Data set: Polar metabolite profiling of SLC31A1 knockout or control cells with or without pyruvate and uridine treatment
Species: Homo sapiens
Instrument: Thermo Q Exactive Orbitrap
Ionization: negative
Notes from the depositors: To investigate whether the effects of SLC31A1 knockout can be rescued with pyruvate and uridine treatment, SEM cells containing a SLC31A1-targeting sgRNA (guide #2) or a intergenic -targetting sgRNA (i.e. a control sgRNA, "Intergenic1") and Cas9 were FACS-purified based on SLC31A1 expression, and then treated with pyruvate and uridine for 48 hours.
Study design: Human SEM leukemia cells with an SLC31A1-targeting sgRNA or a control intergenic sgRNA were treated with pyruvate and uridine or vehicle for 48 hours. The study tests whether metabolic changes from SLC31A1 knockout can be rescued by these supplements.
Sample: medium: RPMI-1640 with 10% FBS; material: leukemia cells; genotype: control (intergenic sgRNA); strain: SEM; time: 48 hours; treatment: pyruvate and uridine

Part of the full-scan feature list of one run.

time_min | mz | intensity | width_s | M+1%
3.07 | 169.014 | 4.4e5 | 18 | -
3.07 | 136.004 | 3.7e5 | 6 | -
3.07 | 148.988 | 3.6e5 | 18 | -
3.07 | 153.988 | 2.4e5 | 9 | -
3.07 | 269.030 | 1.9e5 | 13 | -
3.07 | 367.980 | 1.8e5 | 9 | -
3.07 | 177.997 | 1.4e5 | 12 | -
3.07 | 404.930 | 1.4e5 | 7 | -
3.07 | 131.035 | 1.4e5 | 15 | -
3.07 | 672.910 | 1.2e5 | 12 | -
3.10 | 216.933 | 4.0e5 | 24 | -
3.10 | 193.062 | 2.0e5 | 25 | -
3.10 | 179.003 | 1.8e5 | 6 | -
3.10 | 148.946 | 1.7e5 | 12 | -
3.10 | 108.995 | 1.5e5 | 9 | -
3.10 | 279.045 | 9.8e4 | 9 | -
3.12 | 89.024 | 1.1e6 | 18 | -
3.12 | 396.999 | 1.1e6 | 23 | 19
3.12 | 117.019 | 1.0e6 | 16 | -
3.12 | 150.986 | 9.2e5 | 33 | -
3.12 | 856.885 | 5.9e5 | 10 | -
3.12 | 426.962 | 5.6e5 | 10 | -
3.12 | 148.999 | 3.3e5 | 64 | -
3.12 | 448.920 | 3.1e5 | 11 | -
3.12 | 71.014 | 3.1e5 | 24 | -
3.12 | 276.980 | 2.9e5 | 9 | -
3.12 | 106.996 | 2.6e5 | 13 | -
3.12 | 414.920 | 2.5e5 | 18 | -
3.12 | 139.023 | 2.2e5 | 7 | -
3.12 | 151.001 | 2.2e5 | 33 | -
3.12 | 462.901 | 2.1e5 | 27 | -
3.12 | 223.980 | 1.3e5 | 40 | -
3.12 | 323.983 | 1.3e5 | 9 | -
3.12 | 552.935 | 1.2e5 | 9 | -
3.12 | 229.035 | 9.3e4 | 6 | -
3.12 | 341.099 | 7.3e4 | 6 | -
3.12 | 549.959 | 7.3e4 | 6 | -
3.14 | 886.859 | 3.9e5 | 13 | -
3.14 | 275.988 | 3.2e5 | 25 | -
3.14 | 426.976 | 2.8e5 | 12 | -
3.14 | 184.968 | 2.5e5 | 10 | -
3.14 | 165.041 | 1.6e5 | 6 | -
3.14 | 129.092 | 1.6e5 | 6 | -
3.14 | 185.027 | 1.4e5 | 7 | -
3.17 | 854.889 | 1.3e6 | 13 | 50
3.17 | 154.015 | 5.2e5 | 24 | -
3.17 | 106.736 | 2.9e5 | 15 | -
3.17 | 876.869 | 2.8e5 | 12 | -
3.17 | 87.045 | 2.2e5 | 19 | -
3.19 | 430.930 | 9.5e5 | 32 | 25
3.19 | 325.020 | 1.1e5 | 10 | -
3.19 | 293.967 | 1.4e6 | 50 | -
3.19 | 195.004 | 7.6e5 | 73 | -
3.19 | 184.970 | 4.2e5 | 15 | -
3.19 | 153.988 | 4.1e5 | 6 | -
3.19 | 148.989 | 3.7e5 | 18 | -
3.19 | 186.965 | 2.6e5 | 4 | -
3.19 | 200.956 | 2.5e5 | 10 | -
3.19 | 191.020 | 2.4e5 | 15 | -
3.19 | 308.960 | 1.9e5 | 12 | -
3.19 | 178.929 | 1.8e5 | 13 | -
3.19 | 113.960 | 1.8e5 | 13 | -
3.19 | 368.974 | 1.7e5 | 21 | -
3.19 | 105.022 | 1.5e5 | 9 | -
3.19 | 230.995 | 1.3e5 | 7 | -
3.22 | 136.004 | 5.3e5 | 15 | -
3.22 | 229.954 | 3.5e5 | 15 | -
3.22 | 301.995 | 1.2e5 | 13 | -
3.24 | 262.961 | 9.1e4 | 15 | -
3.24 | 426.913 | 8.3e5 | 15 | -
3.24 | 168.966 | 4.6e5 | 28 | -
3.24 | 322.981 | 4.3e5 | 16 | -
3.24 | 133.051 | 3.9e5 | 18 | -
3.24 | 293.953 | 2.2e5 | 12 | -
3.24 | 295.964 | 1.8e5 | 16 | -
3.24 | 221.022 | 1.5e5 | 15 | -
3.24 | 263.954 | 1.2e5 | 11 | -
3.27 | 185.961 | 1.1e6 | 35 | -
3.27 | 106.996 | 7.2e5 | 9 | -
3.27 | 383.950 | 5.0e5 | 20 | -
3.27 | 82.996 | 2.2e5 | 16 | -
3.27 | 108.003 | 2.0e5 | 6 | -
3.29 | 294.960 | 1.6e6 | 30 | -
3.29 | 147.030 | 4.7e5 | 121 | -
3.29 | 141.955 | 4.0e5 | 9 | -
3.29 | 275.013 | 2.3e5 | 8 | -
3.32 | 127.972 | 8.3e5 | 29 | -
3.32 | 212.965 | 6.7e5 | 16 | -
3.32 | 153.988 | 6.1e5 | 7 | -
3.32 | 520.963 | 4.3e5 | 9 | -
3.32 | 125.997 | 3.8e5 | 13 | -
3.32 | 179.989 | 3.6e5 | 70 | -
3.32 | 335.947 | 2.4e5 | 11 | -
3.34 | 73.029 | 8.3e5 | 13 | -
3.34 | 120.009 | 5.3e5 | 70 | -
3.37 | 220.019 | 1.3e6 | 76 | -
3.37 | 426.907 | 9.3e5 | 24 | -
3.38 | 350.953 | 3.4e5 | 6 | -
3.39 | 99.009 | 1.6e6 | 19 | -
3.39 | 153.988 | 1.3e6 | 6 | -
3.39 | 197.481 | 7.6e5 | 7 | -
3.39 | 310.978 | 5.5e5 | 6 | -
3.39 | 302.966 | 5.1e5 | 28 | -
3.41 | 170.958 | 1.4e6 | 25 | -
3.41 | 175.982 | 7.6e5 | 7 | -
3.41 | 181.992 | 4.5e5 | 7 | -
3.41 | 268.046 | 4.4e5 | 9 | -
3.43 | 258.025 | 5.8e5 | 7 | -
3.44 | 112.987 | 1.0e6 | 10 | -
3.44 | 87.996 | 6.2e5 | 7 | -
3.46 | 201.002 | 8.7e5 | 10 | -
3.46 | 114.968 | 7.5e5 | 26 | -
3.49 | 306.967 | 1.5e6 | 12 | -
3.49 | 174.002 | 1.3e6 | 12 | -
3.49 | 188.984 | 6.9e5 | 6 | -
3.51 | 824.911 | 1.2e6 | 22 | -
3.51 | 154.003 | 1.2e6 | 12 | -
3.51 | 195.004 | 7.9e5 | 6 | -
3.51 | 307.129 | 7.4e5 | 6 | -
3.51 | 416.947 | 7.3e5 | 13 | -
3.51 | 228.997 | 7.1e5 | 3 | -
3.51 | 76.748 | 5.3e5 | 6 | -
3.54 | 215.988 | 1.1e6 | 15 | -
3.54 | 234.985 | 8.9e5 | 11 | -
3.54 | 241.974 | 7.5e5 | 10 | -
3.56 | 394.882 | 1.4e6 | 9 | -
3.56 | 190.970 | 1.2e6 | 7 | -
3.56 | 136.994 | 1.1e6 | 52 | -
3.56 | 189.979 | 1.0e6 | 7 | -
3.56 | 87.996 | 9.5e5 | 9 | -
3.59 | 202.987 | 1.4e6 | 15 | -
3.59 | 229.016 | 1.1e6 | 12 | -
3.59 | 108.003 | 9.4e5 | 7 | -
3.59 | 302.015 | 6.6e5 | 7 | -
3.59 | 235.978 | 5.9e5 | 9 | -
3.61 | 153.988 | 1.5e6 | 18 | -
3.61 | 123.009 | 1.4e6 | 25 | -
3.61 | 139.023 | 1.3e6 | 15 | -
3.61 | 261.959 | 8.7e5 | 33 | -
3.63 | 155.976 | 8.8e5 | 6 | -
3.65 | 258.097 | 1.6e6 | 11 | -
3.66 | 176.984 | 1.3e6 | 6 | -
3.66 | 228.008 | 1.1e6 | 9 | -
3.68 | 139.029 | 1.1e6 | 31 | -
3.68 | 138.942 | 7.1e5 | 7 | -
3.70 | 255.234 | 8.5e5 | 25 | -
3.71 | 202.013 | 9.7e5 | 9 | -
3.71 | 152.995 | 9.5e5 | 13 | -
3.71 | 173.026 | 8.8e5 | 6 | -
3.73 | 257.938 | 1.3e6 | 24 | -
3.73 | 261.229 | 5.1e5 | 7 | -
3.73 | 197.006 | 8.7e5 | 6 | -
3.73 | 302.015 | 8.5e5 | 7 | -
3.76 | 235.977 | 1.0e6 | 12 | -
3.76 | 78.906 | 7.9e5 | 21 | -
3.78 | 257.864 | 1.5e6 | 12 | -
3.78 | 206.990 | 1.1e6 | 13 | -
3.78 | 228.008 | 1.1e6 | 7 | -
3.78 | 259.963 | 1.1e6 | 7 | -
3.78 | 123.009 | 9.7e5 | 10 | -
3.81 | 175.982 | 1.4e6 | 6 | -
3.81 | 175.025 | 1.0e6 | 7 | -
3.83 | 258.026 | 1.5e6 | 18 | -
3.86 | 618.958 | 1.4e6 | 12 | -
3.86 | 152.985 | 9.0e5 | 6 | -
3.88 | 198.014 | 1.6e6 | 13 | -
3.88 | 382.966 | 1.1e6 | 11 | -
3.88 | 88.107 | 1.1e6 | 16 | -
3.88 | 202.014 | 1.1e6 | 7 | -
3.88 | 140.990 | 1.1e6 | 7 | -
3.88 | 78.906 | 8.3e5 | 7 | -
3.91 | 178.987 | 1.6e6 | 6 | -
3.91 | 234.970 | 1.3e6 | 22 | -
3.91 | 154.048 | 1.0e6 | 6 | -
3.93 | 194.011 | 1.4e6 | 12 | -
3.93 | 260.096 | 7.6e5 | 7 | -
3.95 | 189.979 | 1.3e6 | 19 | -
3.95 | 233.977 | 1.3e6 | 6 | -
3.95 | 128.964 | 1.3e6 | 12 | -
3.95 | 147.015 | 1.3e6 | 10 | -
3.98 | 138.942 | 1.0e6 | 10 | -
3.98 | 244.008 | 9.7e5 | 9 | -
3.98 | 197.006 | 8.7e5 | 6 | -
4.00 | 140.990 | 1.5e6 | 9 | -
4.00 | 206.990 | 1.1e6 | 6 | -
4.00 | 76.748 | 1.1e6 | 25 | -
4.00 | 275.013 | 1.0e6 | 16 | -
4.00 | 263.973 | 6.9e5 | 13 | -
4.03 | 175.025 | 1.1e6 | 9 | -
4.05 | 227.011 | 1.5e6 | 6 | -
4.05 | 307.129 | 1.0e6 | 25 | -
4.08 | 188.984 | 1.4e6 | 31 | -
4.10 | 138.943 | 1.2e6 | 15 | -
4.13 | 175.982 | 1.1e6 | 6 | -
4.15 | 201.002 | 1.5e6 | 6 | -
4.15 | 138.968 | 1.5e6 | 9 | -
4.15 | 241.974 | 1.4e6 | 21 | -
4.18 | 139.029 | 1.1e6 | 18 | -
4.20 | 261.229 | 1.1e6 | 21 | -
4.20 | 235.977 | 1.4e6 | 16 | -
